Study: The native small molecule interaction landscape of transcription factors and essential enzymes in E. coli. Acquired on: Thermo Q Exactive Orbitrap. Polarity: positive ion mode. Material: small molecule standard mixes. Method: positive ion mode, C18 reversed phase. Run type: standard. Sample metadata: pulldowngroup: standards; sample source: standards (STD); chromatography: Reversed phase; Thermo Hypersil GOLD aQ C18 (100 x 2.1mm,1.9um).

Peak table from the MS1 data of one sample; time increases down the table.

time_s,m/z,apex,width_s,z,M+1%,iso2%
464,712.487,1.0e5,6,-,-,-
464,443.140,9.6e4,6,-,-,-
464,371.334,9.6e4,58,-,-,-
464,726.502,7.7e4,4,-,-,-
464,614.573,7.0e4,17,-,-,-
464,573.521,5.5e4,6,-,-,-
464,223.133,4.3e4,30,-,-,-
464,281.211,3.7e4,7,-,-,-
466,253.180,5.6e4,153,-,-,-
466,341.323,4.0e4,9,-,-,-
467,608.395,5.7e4,24,-,-,-
468,658.292,8.6e4,6,-,-,-
468,365.106,3.9e4,5,-,-,-
469,617.549,3.6e4,9,-,-,-
470,677.334,1.9e5,6,-,-,-
470,760.233,1.5e5,6,-,-,-
470,655.649,4.5e4,16,-,-,-
470,436.342,4.2e4,25,-,-,-
470,291.230,4.0e4,16,-,-,-
471,368.388,7.0e4,7,-,-,-
472,643.372,1.7e5,16,1,43,-
472,607.579,9.8e4,9,-,-,-
472,579.546,8.8e4,6,-,-,-
472,259.245,7.0e4,68,-,-,-
472,679.451,4.8e4,5,-,-,-
472,332.322,4.8e4,15,-,-,-
472,281.266,4.8e4,21,-,-,-
472,163.075,4.4e4,35,-,-,-
472,555.526,4.2e4,10,-,-,-
472,547.489,3.2e4,10,-,-,-
473,521.529,1.5e5,10,1,38,-
473,623.386,9.1e4,5,-,-,-
473,343.194,5.1e4,12,-,-,-
473,283.226,4.3e4,22,-,-,-
473,179.143,3.8e4,9,-,-,-
473,665.354,3.7e4,6,-,-,-
474,631.539,8.8e4,18,-,-,-
474,287.276,5.6e4,12,-,-,-
474,265.216,5.1e4,72,-,-,-
474,335.183,4.5e4,25,-,-,-
474,211.094,4.0e4,22,-,-,-
475,366.324,9.7e4,27,-,-,-
475,655.317,7.3e4,5,-,-,-
475,661.536,4.4e4,18,-,-,-
475,329.157,4.1e4,12,-,-,-
475,369.353,3.8e4,20,-,-,-
476,277.141,4.2e4,18,-,-,-
476,226.180,3.5e4,4,-,-,-
477,205.970,3.9e4,22,-,-,-
477,494.191,3.9e4,14,-,-,-
478,428.381,8.1e4,81,-,-,-
478,257.151,4.7e4,14,-,-,-
478,489.313,4.1e4,16,-,-,-
478,469.330,3.7e4,5,-,-,-
478,291.158,3.6e4,9,-,-,-
478,219.138,3.6e4,9,-,-,-
479,343.172,5.8e4,20,-,-,-
479,467.875,3.6e4,11,-,-,-
480,612.592,4.4e4,16,-,-,-
480,185.153,4.3e4,24,-,-,-
480,299.110,3.4e4,18,-,-,-
481,714.250,6.5e4,7,-,-,-
481,335.219,3.6e4,11,-,-,-
481,459.404,3.6e4,12,-,-,-
482,628.498,4.9e4,30,-,-,-
482,357.208,4.4e4,13,-,-,-
482,355.272,4.1e4,15,-,-,-
482,439.381,3.8e4,10,-,-,-
482,323.183,3.2e4,5,-,-,-
483,567.555,7.8e4,6,-,-,-
483,396.420,6.0e4,4,-,-,-
484,254.247,1.1e5,7,-,-,-
484,250.188,4.5e4,76,-,-,-
484,309.241,3.9e4,43,-,-,-
484,269.174,3.8e4,18,-,-,-
485,629.192,1.2e5,5,1,51,-
485,681.445,5.2e4,4,-,-,-
486,218.868,4.9e4,25,-,-,-
486,265.142,4.2e4,40,-,-,-
486,367.282,3.9e4,17,-,-,-
486,397.183,3.8e4,10,-,-,-
486,353.341,3.7e4,4,-,-,-
487,197.117,4.8e4,14,-,-,-
487,323.220,4.6e4,59,-,-,-
487,540.547,4.3e4,9,-,-,-
487,355.173,4.1e4,13,-,-,-
487,339.199,3.8e4,5,-,-,-
487,860.951,3.6e4,8,-,-,-
488,683.349,1.2e5,5,-,-,-
488,215.089,4.7e4,16,-,-,-
488,192.972,4.5e4,20,-,-,-
488,291.194,4.0e4,30,-,-,-
488,394.256,3.2e4,5,-,-,-
489,327.326,9.8e4,6,-,-,-
489,737.573,5.3e4,11,-,-,-
489,365.105,4.1e4,16,-,-,-
489,467.875,4.1e4,7,-,-,-
489,318.241,4.0e4,18,-,-,-
490,607.614,7.4e4,20,-,-,-
490,351.306,6.7e4,5,-,-,-
